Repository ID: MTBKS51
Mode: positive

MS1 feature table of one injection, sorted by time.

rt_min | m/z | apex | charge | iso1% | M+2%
16.08 | 474.378 | 6.9e1 | - | - | -
16.08 | 313.236 | 6.5e1 | - | - | -
16.08 | 688.657 | 5.2e1 | - | - | -
16.08 | 556.579 | 3.7e1 | - | - | -
16.09 | 508.464 | 1.5e2 | - | - | -
16.09 | 561.482 | 1.5e2 | - | - | -
16.09 | 545.469 | 1.2e2 | - | - | -
16.09 | 582.584 | 1.0e2 | - | - | -
16.09 | 457.349 | 9.5e1 | - | - | -
16.09 | 626.539 | 8.6e1 | - | - | -
16.09 | 685.568 | 8.3e1 | - | - | -
16.09 | 583.482 | 8.1e1 | - | - | -
16.09 | 415.305 | 6.7e1 | - | - | -
16.09 | 349.288 | 5.6e1 | - | - | -
16.09 | 413.379 | 4.9e1 | - | - | -
16.09 | 284.908 | 4.1e1 | - | - | -
16.09 | 718.709 | 3.8e1 | - | - | -
16.10 | 441.365 | 1.6e2 | - | - | -
16.10 | 556.448 | 1.4e2 | - | - | -
16.10 | 427.386 | 1.0e2 | - | - | -
16.10 | 409.347 | 9.8e1 | - | - | -
16.10 | 657.559 | 9.2e1 | - | - | -
16.10 | 624.631 | 8.9e1 | - | - | -
16.10 | 497.469 | 8.7e1 | - | - | -
16.10 | 672.522 | 7.4e1 | - | - | -
16.10 | 790.587 | 6.7e1 | - | - | -
16.10 | 555.560 | 5.3e1 | - | - | -
16.11 | 451.387 | 1.4e2 | - | - | -
16.11 | 622.615 | 1.4e2 | - | - | -
16.11 | 473.370 | 1.4e2 | - | - | -
16.11 | 481.435 | 1.1e2 | - | - | -
16.11 | 610.614 | 1.1e2 | - | - | -
16.11 | 476.400 | 9.7e1 | - | - | -
16.11 | 516.434 | 9.1e1 | - | - | -
16.11 | 102.090 | 5.7e1 | - | - | -
16.11 | 383.323 | 5.6e1 | - | - | -
16.11 | 675.649 | 5.1e1 | - | - | -
16.11 | 472.375 | 5.1e1 | - | - | -
16.11 | 186.981 | 4.8e1 | - | - | -
16.12 | 507.452 | 1.5e2 | - | - | -
16.12 | 523.484 | 1.4e2 | - | - | -
16.12 | 506.448 | 1.3e2 | - | - | -
16.12 | 557.449 | 1.3e2 | - | - | -
16.12 | 541.433 | 1.1e2 | - | - | -
16.12 | 478.419 | 1.1e2 | - | - | -
16.12 | 616.569 | 9.5e1 | - | - | -
16.12 | 273.166 | 6.9e1 | - | - | -
16.12 | 349.279 | 5.2e1 | - | - | -
16.12 | 731.583 | 4.2e1 | - | - | -
16.12 | 541.566 | 3.9e1 | - | - | -
16.13 | 426.387 | 1.4e2 | - | - | -
16.13 | 599.497 | 1.2e2 | - | - | -
16.13 | 602.548 | 1.2e2 | - | - | -
16.13 | 641.538 | 9.4e1 | - | - | -
16.13 | 684.580 | 9.0e1 | - | - | -
16.13 | 638.539 | 5.4e1 | - | - | -
16.13 | 666.684 | 4.8e1 | - | - | -
16.13 | 359.239 | 3.8e1 | - | - | -
16.13 | 519.452 | 1.6e2 | - | - | -
16.13 | 466.404 | 1.3e2 | - | - | -
16.13 | 494.453 | 1.2e2 | - | - | -
16.13 | 568.569 | 1.2e2 | - | - | -
16.13 | 425.367 | 1.2e2 | - | - | -
16.13 | 575.508 | 1.1e2 | - | - | -
16.13 | 569.469 | 1.0e2 | - | - | -
16.13 | 646.607 | 9.8e1 | - | - | -
16.13 | 427.377 | 9.4e1 | - | - | -
16.13 | 411.359 | 9.2e1 | - | - | -
16.13 | 502.414 | 8.8e1 | - | - | -
16.13 | 407.333 | 7.0e1 | - | - | -
16.13 | 431.333 | 6.8e1 | - | - | -
16.13 | 582.478 | 6.6e1 | - | - | -
16.13 | 387.268 | 5.1e1 | - | - | -
16.13 | 661.486 | 4.8e1 | - | - | -
16.14 | 453.400 | 1.5e2 | - | - | -
16.14 | 670.576 | 1.1e2 | - | - | -
16.14 | 636.627 | 9.4e1 | - | - | -
16.14 | 419.328 | 8.1e1 | - | - | -
16.14 | 638.654 | 7.2e1 | - | - | -
16.14 | 371.282 | 7.2e1 | - | - | -
16.14 | 149.023 | 6.3e1 | - | - | -
16.14 | 182.964 | 5.0e1 | - | - | -
16.14 | 141.982 | 4.8e1 | - | - | -
16.14 | 542.562 | 4.2e1 | - | - | -
16.15 | 606.582 | 1.4e2 | - | - | -
16.15 | 588.538 | 1.1e2 | - | - | -
16.15 | 611.510 | 9.9e1 | - | - | -
16.15 | 526.525 | 8.4e1 | - | - | -
16.15 | 655.550 | 8.1e1 | - | - | -
16.15 | 354.288 | 6.3e1 | - | - | -
16.15 | 630.467 | 5.1e1 | - | - | -
16.16 | 433.345 | 1.2e2 | - | - | -
16.16 | 702.528 | 1.2e2 | - | - | -
16.16 | 622.605 | 1.2e2 | - | - | -
16.16 | 641.527 | 1.0e2 | - | - | -
16.16 | 664.652 | 8.1e1 | - | - | -
16.16 | 469.352 | 6.3e1 | - | - | -
16.16 | 429.319 | 6.2e1 | - | - | -
16.16 | 243.885 | 4.6e1 | - | - | -
16.16 | 668.517 | 4.5e1 | - | - | -
